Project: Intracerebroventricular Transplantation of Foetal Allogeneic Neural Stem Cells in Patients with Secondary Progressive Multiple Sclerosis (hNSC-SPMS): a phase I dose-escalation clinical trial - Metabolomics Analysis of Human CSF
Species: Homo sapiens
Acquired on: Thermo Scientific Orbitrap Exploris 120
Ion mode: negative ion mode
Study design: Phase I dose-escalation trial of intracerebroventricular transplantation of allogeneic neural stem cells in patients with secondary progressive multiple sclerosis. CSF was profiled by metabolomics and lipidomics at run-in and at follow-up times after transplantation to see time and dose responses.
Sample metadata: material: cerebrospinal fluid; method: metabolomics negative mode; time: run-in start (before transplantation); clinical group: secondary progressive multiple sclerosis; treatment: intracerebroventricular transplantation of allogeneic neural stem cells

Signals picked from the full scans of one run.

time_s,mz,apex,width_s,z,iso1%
37,78.9591,1.4e5,4,-,-
37,118.9986,1.3e5,3,-,-
37,275.1250,1.3e5,2,-,-
37,693.3360,1.2e5,2,-,-
37,125.0244,1.0e5,2,-,-
37,140.0118,7.2e4,2,-,-
38,137.0341,2.8e5,2,-,-
38,180.9005,2.6e5,3,-,-
38,220.9157,1.9e5,3,-,-
38,396.1148,1.8e5,3,-,-
38,288.7784,1.1e5,3,-,-
38,229.0119,1.1e5,3,-,-
38,719.1492,1.1e5,3,-,-
38,497.0928,7.6e5,4,1,36
38,267.0722,7.0e5,3,-,-
38,96.9698,4.0e5,4,-,-
38,647.1279,2.1e5,3,1,36
38,840.0028,1.7e5,2,-,-
38,290.0881,1.6e5,3,-,-
38,93.0207,1.4e5,6,-,-
38,425.0711,1.0e5,1,-,-
38,571.1115,5.4e5,3,1,41
38,241.0119,5.0e5,3,-,-
38,248.0234,3.7e5,3,-,-
38,202.0722,3.1e5,3,-,-
38,80.9749,2.7e5,4,-,-
38,645.1303,2.7e5,4,-,-
38,230.0670,1.8e5,3,-,-
38,254.0782,1.6e5,2,-,-
38,125.9464,1.2e5,1,-,-
38,171.0065,9.4e5,3,-,-
38,75.0088,7.2e5,2,-,-
38,140.9759,4.0e5,3,-,-
38,193.0352,4.0e5,3,-,-
38,838.0065,3.7e5,1,-,-
38,70.9461,3.3e5,2,-,-
38,149.0456,3.2e5,3,-,-
38,142.9729,3.1e5,3,-,-
38,117.0194,2.7e5,4,-,-
38,785.0029,2.5e5,2,-,-
38,195.9761,2.3e5,2,-,-
38,307.1147,2.0e5,3,-,-
38,132.0303,2.0e5,2,-,-
38,839.3372,1.9e5,1,-,-
38,197.9733,1.9e5,3,-,-
38,103.0037,1.4e5,2,-,-
38,393.2778,1.2e5,2,-,-
38,367.2431,1.2e5,3,-,-
39,167.8344,1.4e6,3,1,8
39,499.0895,4.3e5,4,1,45
39,179.0560,4.2e5,3,-,-
39,170.8294,3.8e5,2,-,-
39,87.9726,3.0e5,2,-,-
39,259.0129,2.7e5,3,-,-
39,72.9431,2.6e5,2,-,-
39,193.9789,2.2e5,3,-,-
39,296.0381,1.8e5,1,-,-
39,344.0753,1.6e5,3,-,-
39,245.1144,1.2e5,2,-,-
39,261.0286,9.2e4,2,-,-
39,148.8639,1.4e6,1,-,-
39,154.9337,1.3e6,2,-,-
39,248.9657,1.1e6,1,-,-
39,204.8254,1.0e6,1,-,-
39,202.8283,6.6e5,1,-,-
39,170.8334,3.0e5,1,-,-
39,168.9142,2.4e5,1,-,-
39,82.9719,2.1e5,4,-,-
39,160.8421,1.9e5,3,-,-
39,337.0778,1.8e5,1,-,-
39,182.9472,8.7e5,1,-,-
39,184.9443,6.7e5,1,-,-
40,784.5111,4.2e5,1,-,-
40,592.5662,1.5e6,1,-,-
40,854.3783,1.5e6,1,-,-
40,566.5823,1.5e6,1,-,-
40,707.4850,1.4e6,1,-,-
40,735.4659,1.4e6,1,-,-
40,651.5233,1.4e6,1,-,-
40,674.5114,1.4e6,1,-,-
40,823.4021,1.2e6,1,-,-
40,682.4995,1.2e6,1,-,-
40,824.4010,1.1e6,1,-,-
40,508.6234,1.1e6,1,-,-
40,332.7508,1.0e6,1,-,-
40,390.7094,9.8e5,1,-,-
40,624.5409,9.5e5,1,-,-
40,764.4450,9.4e5,1,-,-
40,626.5372,9.0e5,1,-,-
40,400.6921,4.0e5,1,-,-
40,576.5652,1.1e6,1,-,-
40,912.3373,1.1e6,1,-,-
40,578.5622,1.1e6,1,-,-
40,882.3595,1.1e6,1,-,-
40,808.4001,1.0e6,1,-,-
40,282.7778,1.0e6,1,-,-
40,574.5681,9.5e5,1,-,-
40,812.3936,9.0e5,1,-,-
40,802.4109,8.6e5,1,-,-
40,460.6477,7.3e5,1,-,-
40,518.6065,7.2e5,1,-,-
40,968.2991,6.6e5,1,-,-
40,232.9834,6.3e5,1,-,-
40,156.8778,6.2e5,1,-,-
40,342.7335,6.0e5,1,-,-
40,108.9020,5.8e5,2,-,-
40,516.6095,5.1e5,1,-,-
40,458.6507,4.6e5,1,-,-
40,320.9350,4.1e5,1,-,-
40,340.7363,2.5e5,1,-,-
40,410.7596,1.5e6,1,-,-
40,206.9387,1.4e6,1,-,-
40,236.8839,1.1e6,1,-,-
40,124.9914,8.6e5,1,-,-
40,78.9189,7.5e5,5,-,-
40,80.9169,6.8e5,3,-,-
40,260.9791,6.1e5,1,-,-
40,110.8990,4.9e5,1,-,-
40,197.0222,2.5e5,5,-,-
41,271.1034,1.4e6,1,-,-
41,128.0354,9.4e5,1,-,-
41,205.0175,6.1e5,1,-,-
41,512.9722,1.5e6,1,-,-
41,499.0400,1.5e6,1,-,-
41,219.0455,1.4e6,1,-,-
41,267.0722,1.2e6,1,-,-
41,403.0211,9.2e5,1,-,-
41,74.9619,3.8e5,1,-,-
41,200.0541,3.6e5,1,-,-
41,619.0200,1.4e6,1,-,-
41,513.0555,1.4e6,1,-,-
41,358.9948,1.4e6,1,-,-
41,403.0834,1.1e6,1,-,-
41,325.1253,1.1e6,1,-,-
41,320.9712,1.0e6,1,-,-
41,309.0681,9.7e5,1,-,-
41,402.9742,8.4e5,1,-,-
41,343.0622,8.0e5,1,-,-
41,276.9918,7.9e5,2,-,-
41,391.0711,6.8e5,1,-,-
41,213.0493,6.6e5,1,-,-
41,701.0227,6.4e5,1,-,-
41,73.0295,5.8e5,2,-,-
41,125.0244,5.4e5,1,-,-
41,118.0510,5.0e5,2,-,-
41,388.9585,4.7e5,1,-,-
41,307.0648,4.5e5,1,-,-
41,567.0272,4.1e5,1,-,-
41,605.0041,3.3e5,1,-,-
41,212.0653,1.3e6,1,-,-
41,177.0405,1.3e6,2,-,-
41,154.0622,1.2e6,2,-,-
41,121.0507,9.6e5,1,-,-
41,88.0404,9.6e5,1,-,-
41,738.9999,7.5e5,8,-,-
41,235.0200,7.2e5,1,-,-
41,642.9811,6.7e5,8,-,-
41,197.0667,3.8e5,1,-,-
41,317.0232,3.3e5,2,-,-
41,731.0335,2.7e5,1,-,-
42,388.9845,3.4e5,6,-,-
42,495.0561,2.4e5,2,-,-
42,710.9686,2.2e5,1,-,-
42,221.0667,1.8e5,1,-,-
42,142.9978,9.5e5,1,-,-
42,201.0349,6.9e5,1,-,-
42,183.0275,5.4e5,2,-,-
42,157.0871,3.8e5,1,-,-
42,220.0826,1.6e5,1,-,-
42,145.0143,1.5e6,1,-,-
42,85.0295,1.4e6,2,-,-
42,197.0431,1.4e6,1,-,-
42,296.1351,1.3e6,1,-,-
42,165.0769,1.1e6,1,-,-
42,353.0726,1.1e6,1,-,-
42,255.0122,1.0e6,1,-,-
42,241.0121,1.0e6,1,-,-
42,184.0592,9.0e5,1,-,-
42,337.0154,8.6e5,1,-,-
42,83.0139,7.4e5,2,-,-
42,295.1035,6.2e5,1,-,-
42,245.0779,6.1e5,1,-,-
42,252.0829,5.8e5,1,-,-
42,245.0641,3.6e5,1,-,-
42,249.0469,2.9e5,3,-,-
42,348.0652,2.9e5,1,-,-
42,628.9654,2.7e5,4,-,-
42,256.0593,1.6e5,1,-,-
43,398.9874,3.9e5,6,-,-
43,586.9549,2.1e5,2,-,-
43,635.0148,1.8e5,2,-,-
43,97.0295,1.6e5,2,-,-
43,470.9875,1.3e5,2,-,-
43,164.0717,1.4e6,2,-,-
43,100.9336,5.1e5,2,-,-
43,316.9842,5.0e5,5,-,-
43,490.9725,4.6e5,4,-,-
43,572.9756,4.4e5,4,-,-
43,288.9894,3.7e5,4,-,-
43,821.0028,3.6e5,6,-,-
43,577.0098,2.9e5,5,-,-
43,553.0117,2.4e5,6,-,-
43,672.9435,1.8e5,1,-,-
43,422.9486,1.6e5,4,-,-
43,560.9779,1.4e6,8,-,-
43,314.9687,1.2e6,8,-,-
43,495.0061,8.6e5,8,1,16
43,354.9611,7.8e5,6,-,-
43,591.0249,7.8e5,8,-,-
43,370.9925,5.8e5,3,-,-
43,182.0128,5.2e5,7,-,-
43,246.0748,5.2e5,2,-,-
43,682.9742,4.8e5,8,-,-
43,326.9663,3.3e5,4,-,-
43,525.0166,2.8e5,4,-,-
43,764.9765,2.4e5,8,-,-
43,428.9770,2.2e5,8,-,-
43,590.9404,2.1e5,3,-,-
43,661.9691,1.9e5,3,-,-
43,822.9821,1.8e5,2,-,-
43,912.9513,1.8e5,3,-,-
43,443.0136,1.7e5,2,-,-
43,696.9524,1.6e5,2,-,-
43,467.0112,6.0e5,3,-,-
43,748.9454,5.7e5,2,-,-
43,382.9561,4.3e5,6,-,-
43,546.9625,4.3e5,4,-,-
43,542.9287,2.8e5,5,-,-
43,572.9181,2.7e5,7,-,-
43,870.9401,2.5e5,7,-,-
43,452.9957,2.4e5,4,-,-
43,504.9518,2.1e5,5,-,-
43,519.9710,2.0e5,2,-,-
43,590.9888,1.9e5,5,-,-
43,234.9811,1.7e5,3,-,-
43,764.9397,1.3e5,2,-,-
44,436.9642,9.4e5,8,-,-
44,640.9641,4.5e5,6,-,-
44,706.9354,3.5e5,6,-,-
44,690.9036,3.4e5,7,-,-
44,573.9557,3.3e5,6,-,-
44,712.9841,2.9e5,2,-,-
44,600.4645,2.4e5,2,-,-
44,697.9932,2.3e5,6,-,-
44,74.0248,2.1e5,5,-,-
44,304.9399,2.1e5,5,-,-
44,630.9807,1.9e5,2,-,-
44,796.8680,1.7e5,1,-,-
44,584.9393,7.1e5,7,-,-
44,666.9424,6.4e5,7,-,-
44,221.0019,3.9e5,4,-,-
44,777.8976,2.8e5,5,-,-
44,679.9199,2.7e5,6,-,-
44,658.9762,2.7e5,5,-,-
44,633.9552,2.6e5,2,-,-
44,244.9631,2.4e5,5,-,-
44,596.9367,2.2e5,7,-,-
44,494.9488,2.1e5,8,-,-
44,549.0144,1.9e5,2,-,-
44,844.8782,1.7e5,2,-,-
44,678.8821,1.7e5,2,-,-
44,637.9211,1.6e5,2,-,-
44,638.9473,1.5e6,6,-,-
44,518.9674,1.2e6,8,-,-
44,720.9503,1.1e6,6,-,-
44,182.9887,1.0e6,6,-,-
44,600.9708,8.4e5,7,-,-
44,610.9354,7.6e5,6,-,-
44,536.9479,6.6e5,6,-,-
44,590.9678,6.3e5,7,-,-
44,558.9611,5.4e5,6,-,-
44,624.9318,4.7e5,6,-,-
44,502.9361,4.4e5,6,-,-
44,772.9064,4.1e5,6,-,-
44,788.9378,4.1e5,6,-,-
44,615.9897,3.4e5,7,-,-
44,686.8697,3.0e5,7,-,-
44,582.9222,2.8e5,6,-,-
44,635.9042,2.7e5,6,-,-
44,560.9092,2.7e5,5,-,-
44,627.9343,2.5e5,2,-,-
44,860.9950,2.3e5,4,-,-
44,531.9570,2.3e5,3,-,-
44,534.9413,2.3e5,5,-,-
44,521.9244,2.2e5,5,-,-
44,736.9239,2.2e5,7,-,-
44,791.8951,2.2e5,5,-,-
44,544.9637,2.0e5,4,-,-
44,541.9198,1.6e5,2,-,-
44,654.9787,1.4e5,4,-,-
44,91.0221,1.4e6,5,-,-
44,360.9895,7.6e5,7,-,-
44,548.9569,4.9e5,7,-,-
44,466.9538,4.8e5,8,-,-
44,580.9055,4.0e5,8,-,-
44,608.9006,2.8e5,5,-,-
44,408.9693,2.8e5,5,-,-
44,302.9477,2.7e5,5,-,-
44,634.8967,2.3e5,6,-,-
44,932.8792,2.2e5,5,-,-
44,346.9737,1.5e5,2,-,-
44,460.9254,1.4e5,4,-,-
45,556.9442,9.7e5,8,-,-
45,442.9927,6.7e5,7,-,-
45,524.9675,5.9e5,6,-,-
45,603.9277,4.4e5,6,1,46
45,85.0295,4.0e5,1,-,-
45,818.9269,1.9e5,6,-,-
45,630.9031,1.7e5,6,-,-
45,739.4149,1.5e5,2,-,-
45,704.9191,1.4e6,6,-,-
45,618.9510,9.7e5,6,-,-
45,100.9856,8.0e5,6,-,-
45,662.9086,6.4e5,7,-,-
45,426.9613,6.1e5,8,-,-
45,164.9781,6.0e5,9,-,-
45,663.9175,6.0e5,6,-,-
45,589.9302,5.5e5,6,-,-
45,528.9324,4.5e5,6,-,-
45,626.9373,4.5e5,6,-,-
45,533.9860,4.0e5,7,-,-
45,696.9322,3.9e5,7,-,-
45,581.9146,3.4e5,6,-,-
45,656.9109,3.1e5,7,-,-
45,768.8727,3.1e5,7,-,-
45,578.4514,3.0e5,5,-,-
45,712.9630,3.0e5,7,-,-
45,566.4704,2.9e5,6,-,-
45,476.9573,2.5e5,5,-,-
45,574.9077,2.1e5,4,-,-
45,648.8927,1.8e5,5,-,-
45,220.9446,1.7e5,2,-,-
45,705.4208,1.5e5,4,-,-
45,143.0212,7.7e5,9,-,-
45,614.9291,3.5e5,8,-,-
45,850.8757,3.2e5,6,-,-
45,884.8991,2.9e5,6,-,-
45,544.9349,2.6e5,4,-,-
45,717.9071,2.5e5,6,-,-
45,652.4386,2.4e5,6,-,-
45,834.8444,2.3e5,6,-,-
45,551.9529,2.0e5,6,-,-
45,729.8869,1.9e5,5,-,-
45,750.8941,1.9e5,5,-,-
45,585.9654,1.8e5,3,-,-
45,722.9669,1.5e5,2,-,-
45,144.9754,1.4e5,2,-,-
45,744.9115,7.0e5,7,-,-
45,100.0097,3.6e5,6,-,-
45,599.4564,3.2e5,6,-,-
45,779.9144,2.6e5,6,-,-
45,812.8989,2.4e5,6,-,-
45,672.4350,2.3e5,6,-,-
45,592.4489,2.3e5,4,-,-
45,628.4774,2.3e5,6,-,-
45,524.9387,1.9e5,3,-,-
45,709.8920,1.6e5,3,-,-
46,557.9535,8.9e5,6,-,-
46,802.9535,7.8e5,6,-,-
46,599.9613,6.6e5,6,-,-
46,644.9290,5.3e5,4,-,-
46,681.9627,5.2e5,6,-,-
46,765.9171,4.4e5,5,-,-
46,538.9648,4.1e5,6,-,-
46,497.9632,3.7e5,5,-,-
46,642.9122,3.7e5,6,-,-
46,548.9288,3.5e5,6,-,-
46,714.9521,3.4e5,6,-,-
46,601.9108,3.2e5,6,-,-
46,667.9405,2.9e5,6,-,-
46,769.8810,2.7e5,6,-,-
46,594.9614,2.5e5,6,-,-
46,773.9057,2.4e5,4,-,-
46,546.4742,2.2e5,6,-,-
46,633.4504,2.1e5,5,-,-
46,494.9950,1.8e5,8,-,-
46,537.4494,1.8e5,2,-,-
46,590.4321,1.7e5,3,-,-
46,287.9771,1.5e5,3,-,-
46,623.4177,1.4e5,3,-,-
46,622.9161,1.1e6,7,-,-
46,651.9372,9.4e5,6,1,48
46,565.9689,9.4e5,6,-,-
46,569.9339,6.8e5,6,-,-
46,540.9130,5.8e5,8,-,-
46,728.8804,5.5e5,5,-,-
46,757.9013,4.3e5,5,-,-
46,483.9658,3.2e5,6,-,-
46,660.4541,2.9e5,6,-,-
46,697.9113,2.8e5,6,-,-
46,672.9706,2.8e5,8,-,-
46,676.9052,2.5e5,6,-,-
46,675.8979,2.5e5,6,-,-
46,631.4333,2.4e5,3,-,-
46,736.8959,2.4e5,5,-,-
46,787.4242,2.3e5,2,-,-
46,794.9378,2.3e5,3,-,-
46,450.9225,1.9e5,4,-,-
46,452.9383,1.4e5,2,-,-
46,826.9146,6.3e5,6,-,-
